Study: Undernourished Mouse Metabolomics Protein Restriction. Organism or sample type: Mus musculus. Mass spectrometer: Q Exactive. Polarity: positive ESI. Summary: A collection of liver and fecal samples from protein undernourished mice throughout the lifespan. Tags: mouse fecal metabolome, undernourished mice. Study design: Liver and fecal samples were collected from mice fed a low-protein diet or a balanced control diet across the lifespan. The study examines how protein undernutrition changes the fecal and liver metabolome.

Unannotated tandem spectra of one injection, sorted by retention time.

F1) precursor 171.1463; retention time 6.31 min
# abundant
72.0431 89.0693 171.1461
# less abundant
55.0535 83.0839
# low abundance
50.9857 103.9011 142.9955

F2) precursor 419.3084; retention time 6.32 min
# abundant
57.0691 71.0843 149.0207
# less abundant
85.0996
# low abundance
51.9169 57.9494 109.0998 116.9273 123.0790 127.1459 150.1308 297.8957 313.7096

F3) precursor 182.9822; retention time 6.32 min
# abundant
113.9616
# less abundant
56.9414 72.9358 97.9672 118.9655 123.0784 123.1145 131.9720 141.9561 159.9667
# low abundance
72.0794 74.9514 81.0684 85.0270 90.9460 95.0841 107.0835 109.0996 118.9408 125.0939 141.9809 165.1246

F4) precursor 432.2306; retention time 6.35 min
# abundant
105.0680
# less abundant
93.0684 121.0627
# low abundance
69.0323 81.0683 83.0479 85.0268 91.0527 95.0841 111.0419 129.0524 147.0624 175.8829 267.1176 307.2543 387.1743

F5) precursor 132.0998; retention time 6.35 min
# abundant
86.0948
# less abundant
88.0026 89.0003 97.0078
# low abundance
69.0686 98.0054 115.9620 132.0995

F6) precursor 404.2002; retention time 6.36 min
# abundant
105.0680
# less abundant
69.0323 93.0682 121.0626
# low abundance
57.0326 83.0477 85.0269 91.0526 99.0422 111.0419 129.0522 147.0629 267.1193 387.1719

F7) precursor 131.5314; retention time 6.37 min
# abundant
86.0948
# less abundant
88.0026 97.0078
# low abundance
69.0686 78.9975 115.9620

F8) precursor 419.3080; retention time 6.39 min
# abundant
57.0691 71.0843 85.0997 149.0207
# low abundance
51.0023 97.0626 127.1456 175.7923 296.6782

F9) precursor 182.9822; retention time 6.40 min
# abundant
113.9617
# less abundant
56.9415 72.9357 85.0269 97.9668 118.9651 123.0782 123.1145 131.9720 141.9561 159.9663
# low abundance
74.9513 81.0684 83.0843 88.9300 90.9460 95.0837 107.0836 125.0937 141.9808 154.9871 168.0521

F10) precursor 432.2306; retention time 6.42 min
# abundant
105.0680
# less abundant
67.0530 69.0322 81.0685 83.0841 93.0684 95.0836 121.0627 126.0198 307.2571
# low abundance
55.0535 69.0686 76.9746 85.0269 99.0425 109.0993 121.0990 162.8815

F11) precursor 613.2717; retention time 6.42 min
# abundant
126.0197 462.2588 480.2688 498.2791
# less abundant
157.0984 159.1140 185.1292 199.1445 208.0597 209.1289 227.1392 319.2365 337.2462 516.2893
# low abundance
81.0684 105.0679 107.0836 119.0834 131.0834 171.1137 213.1596 227.1753

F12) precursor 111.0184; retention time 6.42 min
# abundant
88.0026 97.0078
# less abundant
70.0639
# low abundance
86.8991 87.0024 93.0431 100.0095

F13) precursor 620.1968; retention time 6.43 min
# abundant
620.1968
# less abundant
502.1730 561.1841
# low abundance
487.1467 605.1750

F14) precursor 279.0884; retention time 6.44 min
# abundant
149.0207 279.0883
# less abundant
201.0430 219.0529
# low abundance
57.0689 67.0532 81.0684 91.0525 95.0838 121.0258 136.1380 173.0483 192.0154

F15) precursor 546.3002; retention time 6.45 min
# abundant
413.2976 466.3447
# less abundant
95.0838 97.0995 145.0983 159.1135 395.2864
# low abundance
81.0683 93.0682 107.0835 112.9598 119.0830 121.0995 133.0990 151.0723 225.1600 239.1744 269.1861 291.1582 322.2047 448.3311 493.2675

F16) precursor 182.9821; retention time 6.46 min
# abundant
113.9617
# less abundant
56.9414 72.9358 97.9670 118.9653 131.9720 141.9563 159.9666
# low abundance
71.0110 74.9517 81.0681 85.0269 90.9461 95.0838 118.9405 123.0783 123.1130 125.0935 141.9806

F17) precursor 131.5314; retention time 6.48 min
# abundant
86.0948
# less abundant
88.0026 97.0079
# low abundance
69.0686 78.9974 115.9621 116.9697

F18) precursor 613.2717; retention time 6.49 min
# abundant
126.0197 462.2586 480.2686 498.2795
# less abundant
93.0682 105.0680 107.0834 119.0833 145.0986 157.0982 159.1138 171.1136 185.1291 199.1447 208.0598 209.1284 213.1599 227.1391 319.2361 337.2460 516.2897
# low abundance
95.0838

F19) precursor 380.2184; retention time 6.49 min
# abundant
75.0249 151.0726 230.1532
# less abundant
69.0687 81.0685 92.0512 95.0836 123.0784 191.1033 380.2226
# low abundance
67.0531 93.0681 105.0681 111.1147 135.0781 139.1090 163.1083 177.0869 203.1034 242.1528 271.1638 289.1740

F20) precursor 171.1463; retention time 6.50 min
# abundant
72.0431 89.0693 171.1461
# less abundant
55.0535 83.0840
# low abundance
69.0689 96.1200 148.9743

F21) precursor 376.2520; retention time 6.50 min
# abundant
57.0691 376.2522
# less abundant
302.1814
# low abundance
53.9007 82.0772 95.0836 109.0633 125.0686 126.0526 134.9347 150.8375 190.9175 209.1249 218.1258 275.1700 292.1974 293.1804

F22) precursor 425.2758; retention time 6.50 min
# abundant
75.0249 151.0726 230.1532 380.2184
# less abundant
69.0686 92.0513 111.1145 123.0779 177.0878 191.1037
# low abundance
81.0684 93.0684 95.0837 139.1089 149.0932 182.1510 203.1033 205.1209 242.1522 271.1645 289.1751 297.3505

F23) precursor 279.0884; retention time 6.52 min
# abundant
149.0207 279.0882
# less abundant
201.0427 219.0530
# low abundance
57.0690 67.0531 69.0689 81.0683 91.9579 95.0838 125.8393 173.0486 174.0440 181.1251 212.1045 235.9962 261.7749

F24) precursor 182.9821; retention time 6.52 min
# abundant
113.9617
# less abundant
56.9415 72.9358 97.9670 118.9652 131.9720 141.9561 159.9662
# low abundance
90.9461 95.0834 99.0421 112.9533 118.9406 123.0782 130.9641

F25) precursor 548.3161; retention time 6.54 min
# abundant
397.3026 415.3132
# less abundant
69.0686 81.0684 95.0838 105.0677 107.0837 119.0834 133.0989 145.0983 159.1142 213.1598
# low abundance
67.0530 79.0523 91.0530 93.0680 97.0995 123.1148 147.1147 171.1135 173.1297 199.1442

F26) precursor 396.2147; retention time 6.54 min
# abundant
107.0472 302.1038
# less abundant
93.0682 95.0838 105.0680 108.0507 113.0940 153.0515 177.0516 178.0547 195.0621 196.0652 290.1047 301.1006 313.1772 361.1843 379.1900
# low abundance
79.0530 81.0684 85.0996 91.0527 183.0624

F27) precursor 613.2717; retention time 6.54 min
# abundant
126.0197 462.2585 480.2688 498.2787
# less abundant
105.0680 119.0835 133.0988 145.0987 157.0984 159.1141 199.1446 208.0601 209.1287 227.1387 319.2359 337.2461 516.2898
# low abundance
81.0685 95.0839 185.1287 213.1595 227.1743

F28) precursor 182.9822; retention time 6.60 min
# abundant
113.9617
# less abundant
56.9415 72.9358 97.9670 131.9720 141.9561 159.9665
# low abundance
81.0683 90.9461 95.0838 118.9408 118.9654 123.0784 141.9804

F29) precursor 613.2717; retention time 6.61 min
# abundant
126.0198 462.2587 480.2689 498.2795
# less abundant
81.0685 105.0680 107.0836 145.0986 157.0984 159.1141 185.1295 199.1445 208.0604 209.1290 213.1600 227.1391 319.2359 337.2461 516.2892
# low abundance
119.0835 171.1138 227.1739

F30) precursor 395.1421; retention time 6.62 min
# abundant
107.0472 195.0618 301.1015
# less abundant
153.0518 177.0515 183.0622 289.1022
# low abundance
79.0528 91.0525 141.0521 147.0415 149.0572 179.0307 207.0609 247.0923 283.0912

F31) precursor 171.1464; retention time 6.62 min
# abundant
72.0431 89.0693 171.1462
# less abundant
55.0535 83.0840
# low abundance
68.0971 89.9382 100.1102 111.0786

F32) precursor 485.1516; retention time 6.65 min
# abundant
107.0473 165.0153 177.0151 195.0253 297.0698 379.1104 391.1107
# less abundant
81.0320 95.0473 109.0267 121.0627 183.0252 253.0455 271.0555 273.0716 285.0704 313.2663
# low abundance
71.0843 147.0413 149.0215 153.0156 373.0994

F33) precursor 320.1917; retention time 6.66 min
# abundant
165.0880 320.1921
# less abundant
60.0435 137.0935 164.0803 176.0807
# low abundance
97.0628 109.0992 121.0625 136.0855

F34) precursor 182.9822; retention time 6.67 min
# abundant
113.9617
# less abundant
56.9415 72.9358 97.9669 131.9719 141.9561 159.9661
# low abundance
74.9512 90.9461 95.0836 105.0321 118.9404 118.9654 123.0780 123.1146 141.9811

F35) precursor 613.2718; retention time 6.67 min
# abundant
126.0197 462.2586 480.2686 498.2796
# less abundant
107.0836 119.0834 145.0987 159.1141 199.1446 208.0597 209.1289 213.1596 227.1389 319.2362 337.2462 516.2908
# low abundance
81.0684 105.0683 157.0985 185.1293 211.1439 227.1746

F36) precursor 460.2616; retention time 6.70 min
# abundant
119.0835
# less abundant
107.0836 135.0780
# low abundance
69.0323 91.0527 129.0522 281.1328 415.2035

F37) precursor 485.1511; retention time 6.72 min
# abundant
107.0472 165.0152 177.0149 195.0254 297.0700 379.1104 391.1100
# less abundant
81.0320 109.0266 121.0626 183.0261 271.0546 273.0706 285.0705 313.2680
# low abundance
79.0527 81.0684 95.0473 119.0833 147.0415 253.0454 289.0637

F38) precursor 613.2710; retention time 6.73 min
# abundant
126.0197 462.2587 480.2687 498.2790
# less abundant
81.0684 159.1137 199.1442 208.0605 209.1287 227.1392 319.2363 337.2461 516.2892
# low abundance
107.0838 119.0836 131.0831 133.0987 145.0984 157.0986 171.1137 185.1293 213.1602

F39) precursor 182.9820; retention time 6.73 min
# abundant
113.9617
# less abundant
56.9415 72.9358 97.9671 131.9719 141.9559 159.9662
# low abundance
59.9293 74.9515 90.9461 105.0316 109.0987 118.9653 123.0783 141.9802

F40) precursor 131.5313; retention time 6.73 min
# abundant
86.0948 88.0026
# less abundant
97.0079
# low abundance
69.0687 78.9975 115.9621 116.9699

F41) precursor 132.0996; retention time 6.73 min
# abundant
86.0949 88.0027
# less abundant
89.0004 97.0078 98.0056
# low abundance
69.0687 78.9974 115.9619 116.9698 117.9576 132.0997

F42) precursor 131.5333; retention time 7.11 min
# abundant
86.0961 88.0040
# less abundant
97.0093 115.9638
# low abundance
69.0696 78.9985 116.9716

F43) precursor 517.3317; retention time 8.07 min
# abundant
517.3324
# less abundant
81.0704 123.1177
# low abundance
51.8945 84.0810 88.1044 95.0861 308.6629 346.7138

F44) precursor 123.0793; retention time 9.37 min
# abundant
82.0526 123.0804
# low abundance
81.0447 83.0604 96.0683

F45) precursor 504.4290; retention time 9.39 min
# abundant
59.0606 165.0910 428.3646
# less abundant
164.0833
# low abundance
121.0647 136.0883 205.1215 248.2228 446.3766

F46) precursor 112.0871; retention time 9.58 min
# abundant
112.0870
# less abundant
70.0652 71.0603
# low abundance
68.0495 69.0448 71.0684 83.0856 83.1174 85.0762 95.0237 95.0604
